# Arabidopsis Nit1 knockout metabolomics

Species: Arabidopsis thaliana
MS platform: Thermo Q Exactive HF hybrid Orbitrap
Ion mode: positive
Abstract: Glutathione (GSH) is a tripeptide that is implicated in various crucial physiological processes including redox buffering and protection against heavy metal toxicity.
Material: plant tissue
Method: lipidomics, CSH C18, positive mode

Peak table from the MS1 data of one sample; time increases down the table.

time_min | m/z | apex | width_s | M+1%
7.45 | 630.5984 | 4.4e6 | 4 | 49
7.45 | 162.1491 | 9.1e5 | 4 | -
7.45 | 409.3837 | 7.2e5 | 4 | 37
7.45 | 674.6097 | 6.4e5 | 3 | -
7.45 | 162.1533 | 5.9e5 | 4 | -
7.46 | 747.6816 | 1.8e6 | 5 | 55
7.46 | 910.5324 | 6.0e5 | 5 | -
7.46 | 149.1327 | 5.6e5 | 3 | -
7.46 | 876.5885 | 5.2e5 | 4 | -
7.46 | 657.5824 | 5.1e5 | 4 | -
7.46 | 404.7788 | 5.8e5 | 5 | -
7.48 | 1000.7586 | 6.5e5 | 5 | -
7.48 | 214.1057 | 5.9e5 | 9 | -
7.48 | 716.6414 | 2.4e6 | 5 | 52
7.48 | 722.6006 | 1.4e6 | 5 | -
7.48 | 1026.7754 | 1.1e6 | 4 | 78
7.48 | 575.5043 | 7.0e5 | 4 | 45
7.49 | 870.6966 | 2.2e6 | 3 | -
7.49 | 640.5885 | 1.4e6 | 6 | 55
7.49 | 816.7234 | 6.9e5 | 4 | 69
7.50 | 721.5968 | 2.8e6 | 4 | -
7.50 | 789.6150 | 9.4e5 | 5 | 44
7.50 | 798.7130 | 6.9e5 | 4 | 58
7.50 | 645.5441 | 6.4e5 | 9 | 52
7.50 | 810.6779 | 5.2e5 | 3 | 67
7.51 | 787.6013 | 2.2e6 | 3 | 51
7.51 | 763.6768 | 7.8e5 | 4 | 76
7.52 | 666.6046 | 3.4e6 | 3 | 43
7.52 | 671.5599 | 2.3e6 | 3 | 47
7.52 | 631.5674 | 5.6e5 | 4 | 59
7.52 | 1007.7194 | 5.2e5 | 3 | 71
7.53 | 692.6567 | 1.6e6 | 4 | 42
7.53 | 647.4602 | 1.0e6 | 4 | 46
7.53 | 714.6389 | 7.6e5 | 4 | 48
7.53 | 620.5775 | 4.0e6 | 4 | 46
7.53 | 646.5935 | 5.3e5 | 4 | -
7.55 | 279.1529 | 6.6e5 | 3 | 11
7.56 | 688.6229 | 3.9e6 | 4 | 49
7.56 | 680.5991 | 2.3e6 | 4 | 49
7.57 | 141.0006 | 4.1e6 | 45 | -
